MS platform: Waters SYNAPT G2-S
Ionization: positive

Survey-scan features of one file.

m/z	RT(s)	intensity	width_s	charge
192.9801	949	8.9e2	58	-
445.0810	949	8.4e2	129	-
773.6518	949	8.0e2	37	-
495.4363	949	7.4e2	29	-
839.7095	949	7.4e2	20	-
827.6949	949	6.6e2	41	-
816.7070	949	5.8e2	25	-
223.0278	949	4.8e2	20	-
210.9909	949	4.4e2	42	-
537.4850	952	4.0e3	32	1
523.4699	952	3.6e3	29	1
834.7510	952	3.3e3	24	1
549.4862	952	3.3e3	29	-
835.7524	952	2.6e3	24	-
763.2218	952	2.0e3	53	-
209.0109	952	2.0e3	65	-
563.5004	952	2.0e3	29	-
509.4553	952	1.6e3	29	-
209.1663	952	1.6e3	29	-
371.1004	952	1.5e3	70	-
801.6920	952	1.4e3	24	1
841.7238	952	1.0e3	29	1
640.5841	952	1.0e3	34	-
599.4999	952	9.8e2	34	-
313.2743	952	7.3e2	58	-
359.0648	952	6.9e2	70	-
429.2367	952	6.0e2	41	-
828.7161	952	5.4e2	24	-
759.5561	952	5.3e2	29	-
132.1018	952	4.8e2	37	-
848.7676	956	6.7e3	25	1
822.7519	956	6.7e3	17	1
796.7355	956	6.1e3	29	1
207.0322	956	5.8e3	112	-
431.0854	956	3.7e3	83	1
283.0484	956	3.6e3	87	-
824.7757	956	3.2e3	36	-
782.7218	956	2.9e3	29	1
223.0634	956	2.1e3	87	-
575.5000	956	1.9e3	32	1
208.0329	956	1.5e3	70	-
297.0452	956	1.3e3	87	-
535.4714	956	1.2e3	37	-
813.6875	956	1.1e3	20	-
577.1231	956	8.9e2	107	-
191.0008	956	8.7e2	61	-
209.0300	956	8.4e2	107	-
369.3496	956	7.8e2	44	-
252.1964	956	7.6e2	70	-
601.5076	956	7.3e2	41	-
248.0565	956	6.5e2	32	-
120.9823	956	6.1e2	54	-
695.5885	956	5.0e2	20	-
810.7498	961	6.5e3	29	1
551.5005	961	6.2e3	37	1
282.0511	961	5.3e3	136	-
430.0879	961	5.0e3	95	-
836.7673	961	4.9e3	29	1
503.1054	961	4.8e3	185	1
577.5154	961	4.0e3	29	1
603.5310	961	2.5e3	34	1
565.5159	961	2.4e3	29	1
237.0786	961	1.4e3	132	-
614.1664	961	1.3e3	37	-
601.5184	961	1.2e3	37	-
815.7052	961	1.2e3	37	-
556.4422	961	8.5e2	75	-
179.0352	961	7.6e2	58	-
180.1016	961	5.3e2	73	-
844.7393	961	5.2e2	41	-
694.6330	961	5.2e2	29	-
824.7645	964	7.6e3	25	1
839.7799	964	2.2e3	29	1
400.9832	964	1.9e3	70	-
829.7191	964	1.5e3	32	1
445.1185	964	1.3e3	46	1
512.4122	964	9.6e2	219	-
103.0758	964	7.4e2	61	-
737.6349	964	6.6e2	29	-
709.6027	964	4.5e2	29	-
584.4700	964	4.2e2	32	-
838.7829	969	4.2e3	29	1
371.0636	969	1.7e3	181	1
668.6151	969	1.7e3	165	1
177.1120	969	1.1e3	78	-
723.5182	969	9.1e2	24	-
308.0246	969	8.9e2	95	-
357.0111	969	8.4e2	83	-
237.1601	969	5.8e2	42	-
579.5318	973	1.7e3	44	1
605.5468	973	1.0e3	34	-
490.0555	973	8.6e2	132	-
732.5372	973	6.5e2	86	-
401.2360	973	5.8e2	103	-
327.0787	973	5.0e2	37	-
227.2016	977	9.7e2	29	-
309.1882	977	9.2e2	132	-
705.1924	977	6.8e2	29	-
765.6722	977	5.5e2	37	-
840.6402	977	5.4e2	34	-
731.5287	977	5.4e2	94	-
846.7622	977	5.2e2	24	-
766.6788	977	4.8e2	46	-
818.6778	981	1.4e3	16	-
297.2167	981	9.9e2	280	-
710.1998	981	9.1e2	53	-
231.2519	981	5.9e2	71	-
202.1805	981	3.8e2	20	-
696.6458	985	1.4e3	49	1
186.1853	985	7.8e2	148	-
441.3206	985	7.1e2	37	-
331.2064	985	4.6e2	41	-
590.4254	985	3.7e2	24	-
614.1756	989	1.6e3	25	-
519.1403	989	9.0e2	70	-
827.6543	989	8.5e2	74	-
239.1465	989	6.1e2	63	-
837.6100	989	6.1e2	66	-
750.5137	989	6.1e2	20	-
223.0817	989	6.1e2	66	-
248.0587	989	5.4e2	132	-
429.2425	989	5.0e2	49	-
822.7403	993	1.4e3	41	-
600.4646	993	7.8e2	217	-
439.1991	993	7.1e2	66	-
234.1837	993	6.5e2	78	-
737.6424	993	5.5e2	66	-
793.7007	993	5.3e2	54	-
495.4360	993	4.9e2	24	-
843.6637	998	9.2e2	37	-
465.3417	998	7.5e2	107	-
759.5644	998	6.4e2	53	-
810.7386	998	5.0e2	29	-
264.1981	998	3.9e2	24	-
224.1647	1001	8.3e2	132	-
764.5290	1001	8.2e2	24	-
717.5130	1001	8.2e2	44	-
282.2796	1001	4.9e2	58	-
164.1069	1001	4.7e2	49	-
540.4425	1001	4.3e2	37	-
179.1179	1001	4.2e2	78	-
242.2839	1006	1.3e3	227	-
149.0236	1006	1.3e3	95	-
752.2207	1006	8.9e2	46	-
788.6121	1006	8.0e2	94	-
475.0021	1006	6.2e2	149	-
382.2522	1006	5.6e2	95	-
780.6972	1006	5.5e2	58	-
170.1181	1006	5.2e2	29	-
835.7531	1006	5.1e2	66	-
436.3569	1006	4.7e2	32	-
132.1019	1006	4.3e2	32	-
135.0799	1006	3.3e2	37	-
308.1849	1010	3.6e3	251	-
614.1787	1010	2.0e3	254	-
817.6725	1010	1.2e3	86	-
764.5411	1010	1.1e3	103	1
552.6318	1010	1.0e3	54	-
690.2036	1010	8.6e2	53	-
836.7599	1010	6.8e2	95	-
238.1804	1010	6.7e2	91	-
224.1271	1010	5.6e2	41	-
735.5168	1010	5.6e2	41	-
357.2139	1010	3.8e2	46	-
815.6321	1013	1.1e3	82	-
787.5932	1013	9.5e2	83	-
237.1585	1013	8.8e2	46	-
212.1644	1013	7.5e2	251	-
690.1934	1013	6.8e2	94	-
325.3269	1013	5.5e2	53	-
812.5918	1013	5.1e2	42	-
789.6428	1013	4.7e2	29	-
411.3715	1013	4.2e2	20	-
192.1391	1018	1.0e3	94	-
512.4176	1018	7.7e2	44	-
407.3358	1018	7.4e2	190	-
308.0271	1018	7.1e2	61	-
270.3154	1018	7.1e2	205	-
371.3223	1018	6.3e2	34	-
445.2625	1018	6.2e2	128	-
262.1800	1018	5.5e2	49	-
151.0967	1018	5.1e2	181	-
409.1813	1018	4.8e2	29	-
288.2891	1018	3.3e2	32	-
285.3315	1022	1.4e3	37	-
764.2143	1022	1.2e3	86	-
829.6786	1022	8.5e2	25	-
839.6164	1022	7.5e2	29	-
328.2108	1022	7.4e2	32	-
828.6520	1022	6.8e2	49	-
437.3124	1022	6.5e2	100	-
292.1905	1022	6.4e2	247	-
775.6165	1022	6.2e2	49	-
261.1300	1022	6.2e2	37	-
376.3577	1022	5.9e2	25	-
551.3272	1022	5.4e2	119	-
369.4274	1022	5.2e2	53	-
761.5988	1022	4.9e2	20	-
250.1800	1022	4.7e2	42	-
681.5772	1022	3.5e2	34	-
